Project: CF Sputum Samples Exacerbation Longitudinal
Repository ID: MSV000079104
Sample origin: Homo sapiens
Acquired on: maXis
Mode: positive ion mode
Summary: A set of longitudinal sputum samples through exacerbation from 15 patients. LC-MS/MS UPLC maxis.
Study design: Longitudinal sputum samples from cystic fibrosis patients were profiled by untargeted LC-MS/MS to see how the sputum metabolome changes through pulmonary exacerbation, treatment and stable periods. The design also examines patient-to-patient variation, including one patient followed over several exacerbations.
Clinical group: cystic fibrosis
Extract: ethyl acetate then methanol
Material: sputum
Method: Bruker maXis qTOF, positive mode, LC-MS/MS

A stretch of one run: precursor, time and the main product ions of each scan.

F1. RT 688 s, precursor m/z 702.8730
Big peaks [50-100%]	226.954
Mid-size peaks [15-50%]	362.932
Small peaks [0-15%]	294.942, 265.962, 430.920, 363.941, 200.964, 227.958, 365.908, 351.226, 184.082, 634.879, 251.128, 477.965, 311.158, 90.979, 158.966, 365.135

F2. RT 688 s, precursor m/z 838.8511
Big peaks [50-100%]	430.921, 362.931, 226.954
Mid-size peaks [15-50%]	498.910, 566.902
Small peaks [0-15%]	158.965, 499.900, 294.940, 431.928, 364.925, 488.873, 362.968, 791.505, 449.258, 432.914, 771.609, 556.881, 572.853

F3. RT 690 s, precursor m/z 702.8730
Big peaks [50-100%]	226.955
Mid-size peaks [15-50%]	362.931, 294.941, 430.924
Small peaks [0-15%]	158.965, 228.970, 227.960, 265.959, 363.939, 259.136, 392.856, 150.132, 436.887, 566.867, 159.970, 498.931, 336.929, 158.055

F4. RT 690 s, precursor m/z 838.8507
Big peaks [50-100%]	430.921, 362.931, 226.956
Mid-size peaks [15-50%]	498.912, 294.941, 566.899, 158.963
Small peaks [0-15%]	768.596, 775.528, 184.083, 774.547, 338.872, 264.064, 608.909, 406.952, 438.186, 620.882, 363.933

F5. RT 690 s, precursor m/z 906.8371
Big peaks [50-100%]	430.919, 498.907, 226.954, 362.931
Mid-size peaks [15-50%]	566.893, 200.956, 733.822, 747.351, 793.858, 294.946, 431.923, 848.636, 820.619
Small peaks [0-15%]	265.969, 449.886, 405.913, 434.897, 227.948

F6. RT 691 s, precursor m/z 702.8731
Big peaks [50-100%]	226.955
Mid-size peaks [15-50%]	362.932
Small peaks [0-15%]	294.940, 158.965, 430.918, 197.977, 295.948, 357.163, 473.901, 265.969, 431.925, 435.931, 518.319, 443.929, 640.800, 339.279, 375.236, 498.902

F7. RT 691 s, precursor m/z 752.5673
Big peaks [50-100%]	226.954, 711.388, 752.567, 710.377, 164.008, 709.393, 710.532
Mid-size peaks [15-50%]	750.548, 361.286, 572.815, 410.856, 604.312, 669.771, 598.845, 711.529, 240.977, 709.527, 441.258

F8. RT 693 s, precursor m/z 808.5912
Big peaks [50-100%]	226.955, 362.925, 150.130, 208.000, 808.587, 265.969, 625.541, 430.924
Mid-size peaks [15-50%]	749.510, 469.932, 750.528, 129.992, 151.130, 339.305, 183.060, 158.966, 626.536, 146.981

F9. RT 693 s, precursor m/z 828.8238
Big peaks [50-100%]	226.956
Mid-size peaks [15-50%]	422.953, 270.982, 158.966, 368.188, 184.073, 336.928, 756.629, 186.996, 488.902, 165.146, 490.882, 362.930, 477.999, 512.910, 383.158, 534.870, 150.126

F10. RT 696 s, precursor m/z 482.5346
Big peaks [50-100%]	482.536
Mid-size peaks [15-50%]	254.288
Small peaks [0-15%]	226.253, 282.320, 465.521, 258.282, 255.287, 310.351, 464.526, 231.265, 230.941, 226.951, 140.962, 145.961, 285.312, 324.372, 480.579, 287.312

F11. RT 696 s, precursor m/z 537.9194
Big peaks [50-100%]	200.954, 129.989, 265.966
Mid-size peaks [15-50%]	197.980, 158.968, 227.960, 132.995, 226.948, 268.940, 254.283, 282.321, 305.052, 440.480, 284.301, 276.943, 371.176, 311.148, 493.571

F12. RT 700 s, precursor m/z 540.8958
Big peaks [50-100%]	200.954, 135.006
Mid-size peaks [15-50%]	150.128, 223.100, 90.977, 226.954, 230.922, 270.977, 322.865, 493.332, 122.099, 197.976, 268.934, 300.888, 195.094, 272.047, 201.958
Small peaks [0-15%]	130.162

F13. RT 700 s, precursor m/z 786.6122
Big peaks [50-100%]	184.074
Mid-size peaks [15-50%]	226.954, 362.926, 786.607
Small peaks [0-15%]	721.617, 310.933, 242.927, 581.781, 605.550, 129.994, 122.096, 309.988, 380.971, 255.175, 448.971, 603.837, 379.914, 424.124

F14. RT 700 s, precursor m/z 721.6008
Big peaks [50-100%]	226.954, 721.607
Mid-size peaks [15-50%]	158.968, 294.941, 415.857, 430.913, 566.898, 664.908, 516.947, 719.349, 434.901, 545.039, 589.496, 421.889, 362.932, 285.026, 336.930, 523.325

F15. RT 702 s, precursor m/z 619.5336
Big peaks [50-100%]	619.538
Mid-size peaks [15-50%]	158.963, 226.955, 135.008, 498.913, 197.985, 617.437, 361.187, 257.974, 330.918, 448.853, 551.339, 298.926, 335.273, 132.988, 265.096, 130.985, 240.242

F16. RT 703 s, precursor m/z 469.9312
Big peaks [50-100%]	129.988, 158.965
Mid-size peaks [15-50%]	189.019, 427.228, 376.139, 200.955, 265.083, 116.053, 230.932, 163.076, 172.116, 226.953, 245.895, 380.218, 363.191, 197.081
Small peaks [0-15%]	265.956, 429.246

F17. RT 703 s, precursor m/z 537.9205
Big peaks [50-100%]	200.957
Mid-size peaks [15-50%]	197.973, 129.988, 284.307, 282.284, 519.321
Small peaks [0-15%]	128.957, 226.954, 265.966, 473.329, 158.961, 254.281, 198.955, 413.280, 158.988, 150.123, 215.988, 282.311

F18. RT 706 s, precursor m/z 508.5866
Big peaks [50-100%]	508.583
Small peaks [0-15%]	200.952, 446.242, 506.378, 450.283, 506.568, 219.061, 293.212, 210.085, 441.304, 506.342, 135.004, 373.157, 249.167, 372.162, 340.905, 170.962, 153.052

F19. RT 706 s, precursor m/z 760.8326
Big peaks [50-100%]	226.955, 158.962
Mid-size peaks [15-50%]	336.931, 216.923, 184.075, 587.483, 354.895, 620.529, 165.001, 135.006, 408.435, 413.288, 218.934, 362.940, 265.966, 420.889, 406.979, 422.879

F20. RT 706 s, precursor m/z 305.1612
Big peaks [50-100%]	305.166, 213.238
Mid-size peaks [15-50%]	276.185, 212.241, 289.150, 91.059, 251.046

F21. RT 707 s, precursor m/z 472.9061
Big peaks [50-100%]	135.003
Mid-size peaks [15-50%]	200.957, 201.956, 157.171, 197.982, 455.280, 132.986, 209.045, 268.957, 471.330, 137.060, 270.991, 417.315, 471.275, 158.973, 131.989, 470.238, 226.951

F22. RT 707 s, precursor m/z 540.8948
Big peaks [50-100%]	200.956, 135.006
Mid-size peaks [15-50%]	226.953, 158.961, 265.975, 129.988, 379.299
Small peaks [0-15%]	254.298, 371.176, 420.851, 150.126, 282.319, 261.148, 202.989, 298.927, 216.927, 428.265, 131.893

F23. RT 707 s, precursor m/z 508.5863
Big peaks [50-100%]	508.587
Mid-size peaks [15-50%]	270.326, 158.966
Small peaks [0-15%]	174.937, 469.338, 485.271, 254.286, 242.943, 175.960, 230.932, 371.171, 506.373, 175.035, 391.169, 199.095, 506.575, 271.325, 505.345

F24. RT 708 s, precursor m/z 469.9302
Big peaks [50-100%]	129.988, 200.959, 158.970
Mid-size peaks [15-50%]	207.139, 217.987, 288.034, 197.980, 302.059, 226.951, 196.066, 198.958, 399.304, 334.137, 265.966, 399.197, 467.265
Small peaks [0-15%]	161.150, 240.282

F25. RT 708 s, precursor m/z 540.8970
Big peaks [50-100%]	200.956
Mid-size peaks [15-50%]	226.957, 217.021, 135.003, 270.156, 150.135, 129.986, 198.153, 298.133, 265.961, 197.977, 158.967, 336.951, 496.307, 239.965
Small peaks [0-15%]	267.969, 269.015, 298.923

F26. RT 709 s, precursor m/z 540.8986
Big peaks [50-100%]	200.954, 135.005
Mid-size peaks [15-50%]	270.978, 269.996, 329.172, 197.976, 202.998, 200.992, 268.977, 196.984, 336.931, 339.180, 283.969, 226.956, 494.562, 158.965, 398.887, 129.991

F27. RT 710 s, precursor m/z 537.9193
Big peaks [50-100%]	200.953, 129.987
Mid-size peaks [15-50%]	158.966, 226.952, 265.962, 254.281, 482.540, 292.163, 298.927, 197.023, 130.994, 221.981, 197.980, 223.136, 236.130, 536.284, 436.492, 535.362

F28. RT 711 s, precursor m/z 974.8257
Big peaks [50-100%]	566.895, 226.955, 498.909, 430.918
Mid-size peaks [15-50%]	362.931, 158.971, 770.857, 702.865, 228.946, 135.002, 567.901, 763.823, 716.342, 685.458, 696.942, 785.402, 242.930, 563.839

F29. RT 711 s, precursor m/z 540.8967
Big peaks [50-100%]	200.956
Mid-size peaks [15-50%]	135.002, 226.951, 129.986, 158.968, 132.995, 339.209, 339.084, 474.867, 301.223
Small peaks [0-15%]	426.229, 538.807, 367.222, 140.960, 243.943, 265.964, 419.045, 248.998

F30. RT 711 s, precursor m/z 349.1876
Big peaks [50-100%]	349.190
Mid-size peaks [15-50%]	179.873, 277.172, 266.118, 152.988, 113.033, 217.092, 328.086, 129.992, 280.918, 239.878
Small peaks [0-15%]	230.056, 283.949, 240.918

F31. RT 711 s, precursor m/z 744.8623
Big peaks [50-100%]	474.952, 540.896, 469.934, 336.928, 226.956, 472.908, 184.079, 605.557, 265.970
Mid-size peaks [15-50%]	404.920, 498.900, 280.085, 537.924, 406.953, 294.941, 477.030, 469.156, 605.890

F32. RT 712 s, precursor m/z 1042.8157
Big peaks [50-100%]	226.951, 634.880, 566.910, 702.879, 703.872, 931.731
Mid-size peaks [15-50%]	430.917, 498.905, 362.937, 379.283, 200.956, 770.835, 974.823, 566.876, 838.854, 977.382, 1042.820, 158.966

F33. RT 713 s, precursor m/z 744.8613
Big peaks [50-100%]	472.905, 226.954, 362.934, 336.931, 474.945
Mid-size peaks [15-50%]	540.896, 184.076, 605.563, 606.570, 542.936, 242.929, 469.932, 430.913, 607.560, 404.922, 431.921, 645.019, 563.050

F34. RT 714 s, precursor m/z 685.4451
Big peaks [50-100%]	685.445, 619.531, 226.956
Mid-size peaks [15-50%]	616.509, 301.931, 158.967, 434.906, 620.537, 683.437, 279.978, 123.104, 430.914, 363.931, 239.971, 342.884, 227.954, 270.981, 455.998

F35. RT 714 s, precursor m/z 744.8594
Big peaks [50-100%]	472.904, 540.899, 226.955, 605.560
Mid-size peaks [15-50%]	336.933, 265.976, 158.973, 404.914, 430.915, 333.962, 469.927, 482.347, 620.530, 463.937, 652.918, 184.066, 251.132, 308.905

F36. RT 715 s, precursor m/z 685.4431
Big peaks [50-100%]	685.441
Mid-size peaks [15-50%]	619.539, 226.956, 158.965, 615.496, 616.514, 90.975, 200.953, 369.931
Small peaks [0-15%]	424.870, 600.848, 366.902, 534.833, 629.525, 239.102, 514.155, 103.986, 430.947

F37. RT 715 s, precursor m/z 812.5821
Big peaks [50-100%]	150.130
Mid-size peaks [15-50%]	184.075, 208.003, 226.956, 151.135, 809.600, 404.912, 270.988, 336.933, 265.975, 627.559
Small peaks [0-15%]	227.957, 540.895, 158.967, 135.007, 608.900, 751.527, 810.588

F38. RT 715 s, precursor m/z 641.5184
Big peaks [50-100%]	641.521
Mid-size peaks [15-50%]	226.952, 371.207, 234.947, 507.171, 191.032, 245.110, 219.176, 301.223, 378.919, 434.988, 270.971, 302.991, 311.984, 437.201, 294.939, 472.918, 243.939

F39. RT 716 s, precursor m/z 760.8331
Big peaks [50-100%]	184.073, 352.898
Mid-size peaks [15-50%]	158.970, 226.956, 354.892, 216.936, 420.898, 132.988, 362.927, 133.988, 401.941, 446.928, 472.905, 438.178, 430.918, 757.478, 294.945, 378.900

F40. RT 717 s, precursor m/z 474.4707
Big peaks [50-100%]	200.953, 474.474
Mid-size peaks [15-50%]	205.045, 135.002, 134.021, 97.016, 151.140, 201.953, 295.157, 226.957, 442.249, 312.881, 227.957, 172.135, 466.852, 301.137, 137.060, 133.984

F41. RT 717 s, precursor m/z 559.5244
Big peaks [50-100%]	559.523
Mid-size peaks [15-50%]	226.955, 216.928, 135.005
Small peaks [0-15%]	200.949, 158.966, 311.151, 298.915, 173.084, 262.894, 362.929, 557.510, 502.806, 178.169, 431.819, 218.923, 270.978, 491.248

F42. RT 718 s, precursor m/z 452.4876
Big peaks [50-100%]	452.490
Small peaks [0-15%]	251.056, 140.963, 228.237, 246.242, 230.935, 326.336, 200.200, 230.986, 242.282, 311.295, 340.361, 382.297, 313.335, 256.276, 129.989, 187.037, 248.941

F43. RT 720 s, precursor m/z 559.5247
Big peaks [50-100%]	559.525
Small peaks [0-15%]	158.968, 226.954, 136.111, 217.928, 485.307, 381.317, 503.319, 255.932, 150.128, 270.971, 298.913, 431.302, 200.958, 178.102, 201.964, 209.031, 240.909

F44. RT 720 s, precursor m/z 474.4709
Big peaks [50-100%]	135.004, 158.966
Mid-size peaks [15-50%]	209.080, 290.220, 286.304, 474.475, 376.220, 322.879, 270.971
Small peaks [0-15%]	136.007, 472.338, 271.988, 200.954, 202.992, 413.268, 472.308, 339.143

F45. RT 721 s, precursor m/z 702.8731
Big peaks [50-100%]	226.954
Mid-size peaks [15-50%]	362.931, 294.943, 430.919
Small peaks [0-15%]	158.967, 227.957, 228.967, 301.223, 383.224, 202.995, 363.933, 164.107, 136.116, 326.911, 352.903, 423.255, 488.908, 663.830

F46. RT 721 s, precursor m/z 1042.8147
Big peaks [50-100%]	634.887, 566.896, 226.955, 770.844, 498.905
Mid-size peaks [15-50%]	654.852, 422.875, 430.920, 702.880, 904.828, 135.004, 369.078, 904.703, 446.999, 838.866, 880.846, 742.794, 836.654

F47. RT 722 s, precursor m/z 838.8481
Big peaks [50-100%]	430.921, 226.953, 362.932
Mid-size peaks [15-50%]	294.939, 498.913, 566.896
Small peaks [0-15%]	431.924, 158.967, 432.924, 634.883, 197.976, 364.933, 439.867, 438.194, 135.006, 150.123, 776.620, 227.269

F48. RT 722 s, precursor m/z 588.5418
Big peaks [50-100%]	588.538, 226.958
Mid-size peaks [15-50%]	158.966, 343.242, 120.988, 410.940, 539.422, 388.050, 227.958, 265.972, 286.917, 230.929, 315.003, 586.466, 181.953
Small peaks [0-15%]	548.823, 248.941, 322.858

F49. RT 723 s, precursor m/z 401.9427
Big peaks [50-100%]	129.993
Mid-size peaks [15-50%]	116.053, 158.968, 246.926, 197.937, 284.271, 150.128, 362.922, 230.062, 284.160, 265.972, 355.225, 255.131, 343.231, 363.927
Small peaks [0-15%]	123.037, 131.019

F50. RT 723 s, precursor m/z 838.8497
Big peaks [50-100%]	430.920, 226.954
Mid-size peaks [15-50%]	362.930, 294.943
Small peaks [0-15%]	566.897, 431.921, 158.963, 498.913, 270.984, 310.916, 135.006, 228.959, 267.028, 747.487, 437.187, 559.514, 270.146, 363.931

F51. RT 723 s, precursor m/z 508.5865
Big peaks [50-100%]	508.587
Small peaks [0-15%]	150.138, 371.174, 90.990, 158.968, 242.946, 284.126, 226.958, 111.080, 375.163, 416.872, 496.830, 230.923, 467.355, 504.704, 430.872, 413.276, 135.011

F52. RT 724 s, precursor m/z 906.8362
Big peaks [50-100%]	430.920, 226.953, 498.904
Mid-size peaks [15-50%]	362.932, 566.897, 294.947
Small peaks [0-15%]	336.922, 200.124, 197.968, 702.868, 842.611, 904.752, 431.948, 567.912, 418.011, 226.220, 634.893, 835.696

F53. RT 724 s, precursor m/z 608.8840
Big peaks [50-100%]	200.954, 282.321
Mid-size peaks [15-50%]	135.005, 270.984, 226.955, 265.962, 158.967, 336.934, 227.957, 242.019
Small peaks [0-15%]	606.427, 221.080, 197.980, 296.335, 268.301, 297.333, 202.968, 404.947

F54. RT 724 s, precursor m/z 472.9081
Big peaks [50-100%]	135.004, 471.333
Mid-size peaks [15-50%]	200.952, 471.115, 270.983, 193.057, 417.266, 268.999, 312.888, 209.077, 309.167, 130.995, 197.073, 207.067, 132.989, 226.957, 362.956, 173.084

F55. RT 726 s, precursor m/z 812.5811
Big peaks [50-100%]	150.129, 184.075
Mid-size peaks [15-50%]	404.923, 469.928, 226.952, 336.938, 151.132, 200.955, 749.509, 430.923, 158.965, 809.585, 208.009, 183.093, 649.941, 265.964, 270.983, 406.956

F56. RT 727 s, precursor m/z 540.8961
Big peaks [50-100%]	200.956
Mid-size peaks [15-50%]	197.978, 135.004, 538.489
Small peaks [0-15%]	129.989, 226.955, 129.993, 174.945, 261.113, 158.967, 286.308, 136.005, 539.371, 132.989, 226.256, 265.961, 270.981, 281.295

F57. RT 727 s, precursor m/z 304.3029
Big peaks [50-100%]	212.241, 213.240, 247.123, 91.053
Mid-size peaks [15-50%]	101.106, 213.852, 213.267

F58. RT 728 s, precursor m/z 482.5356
Big peaks [50-100%]	482.537, 464.523
Mid-size peaks [15-50%]	254.283, 183.060, 249.155, 140.979, 325.208, 345.258, 226.254, 226.948, 479.467
Small peaks [0-15%]	397.263, 254.950, 255.290, 158.963, 465.536, 310.351, 356.881

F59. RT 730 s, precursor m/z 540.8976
Big peaks [50-100%]	200.955
Mid-size peaks [15-50%]	135.006, 202.991, 208.887, 315.912, 268.298, 129.994, 538.267, 265.970
Small peaks [0-15%]	269.963, 270.270, 148.931, 151.127, 524.846, 538.600, 158.967, 127.038, 270.982

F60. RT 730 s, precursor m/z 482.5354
Big peaks [50-100%]	482.537
Mid-size peaks [15-50%]	129.985, 254.290, 232.923, 265.970, 347.202, 255.302, 158.966, 226.258, 233.963, 162.937, 242.279, 464.537, 465.521, 258.284, 216.928
Small peaks [0-15%]	381.294, 440.781

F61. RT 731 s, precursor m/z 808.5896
Big peaks [50-100%]	150.130, 265.964, 226.958, 184.075, 469.937, 401.947, 808.598, 362.937
Mid-size peaks [15-50%]	749.512, 336.937, 625.518, 294.940, 373.954, 185.080, 369.199, 370.877, 498.916, 582.785

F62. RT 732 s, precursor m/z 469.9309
Big peaks [50-100%]	129.990
Mid-size peaks [15-50%]	200.954, 150.131, 267.028, 199.970, 385.182, 158.964, 198.963, 242.915, 98.920, 337.171, 197.988, 226.957, 197.980, 408.177, 452.245, 345.824

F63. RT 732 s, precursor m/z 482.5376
Big peaks [50-100%]	482.535
Mid-size peaks [15-50%]	254.284, 255.294, 480.583, 211.093, 123.040, 233.118, 345.132, 282.318, 258.291, 177.055, 302.876, 336.940, 394.451, 242.292, 251.125, 464.526, 301.209

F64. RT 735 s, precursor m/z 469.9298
Big peaks [50-100%]	129.988, 200.957
Mid-size peaks [15-50%]	158.970, 413.272, 168.990, 221.969, 188.108, 265.959, 232.929, 286.021, 197.045, 331.885, 213.113, 337.065, 269.032, 197.982, 132.986, 226.951

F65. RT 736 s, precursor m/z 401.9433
Big peaks [50-100%]	129.988, 158.968
Mid-size peaks [15-50%]	283.261, 399.316, 136.113, 284.271, 266.976, 132.991, 151.970, 215.029, 197.971, 311.295, 360.246, 400.223, 399.213
Small peaks [0-15%]	400.319

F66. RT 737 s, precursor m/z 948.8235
Big peaks [50-100%]	226.954
Mid-size peaks [15-50%]	430.915, 812.822, 135.089, 257.077, 873.778, 812.862, 806.434, 809.653, 786.792, 200.953, 158.970, 265.067, 566.926, 446.886, 472.948, 809.915, 792.350

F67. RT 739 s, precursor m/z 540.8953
Big peaks [50-100%]	200.956, 129.988, 135.005, 158.969
Mid-size peaks [15-50%]	226.950, 481.277, 131.998, 452.545, 202.989, 266.971, 466.869, 373.173, 197.968, 495.824, 235.042, 230.926, 181.081, 232.210

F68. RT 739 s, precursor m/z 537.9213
Big peaks [50-100%]	200.956
Mid-size peaks [15-50%]	226.958, 129.990, 265.965, 158.964, 282.288, 197.977, 191.071, 336.918, 198.229, 268.122, 207.139, 280.258, 221.978, 351.152, 268.301, 478.535, 298.927

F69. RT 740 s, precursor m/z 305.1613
Big peaks [50-100%]	212.238
Mid-size peaks [15-50%]	274.155, 134.099, 273.157, 91.059, 217.142, 187.819

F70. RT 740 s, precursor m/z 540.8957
Big peaks [50-100%]	200.954, 135.005
Mid-size peaks [15-50%]	129.991, 201.953, 226.961, 237.131, 279.150, 216.933, 279.176, 266.966
Small peaks [0-15%]	133.096, 274.069, 539.374, 521.573, 385.143, 512.405, 158.966, 269.953

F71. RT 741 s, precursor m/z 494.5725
Big peaks [50-100%]	494.576
Mid-size peaks [15-50%]	226.954, 158.966, 140.149, 140.960, 253.107, 254.276, 200.953, 134.999, 410.227, 448.271, 455.335, 220.102, 357.147, 216.923, 464.941, 123.040
Small peaks [0-15%]	209.938

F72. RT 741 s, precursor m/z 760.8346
Big peaks [50-100%]	226.952
Mid-size peaks [15-50%]	352.905, 216.926, 158.964, 123.119, 502.889, 294.956, 420.891, 106.951, 362.937, 265.966, 102.095, 284.969, 603.285, 184.077, 406.960, 604.850, 288.890

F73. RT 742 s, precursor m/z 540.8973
Big peaks [50-100%]	200.956
Mid-size peaks [15-50%]	135.005, 129.992, 226.959, 265.971, 271.984, 538.602, 228.958, 282.325, 150.127, 158.968, 337.927, 483.533, 228.107, 201.967, 239.955, 488.873, 147.993

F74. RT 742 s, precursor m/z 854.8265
Big peaks [50-100%]	226.957, 853.166
Mid-size peaks [15-50%]	447.917, 583.871, 566.890, 651.881, 190.169, 362.935, 413.259, 395.143, 445.965, 446.890, 516.961, 853.202, 158.962, 803.820, 352.895, 582.916
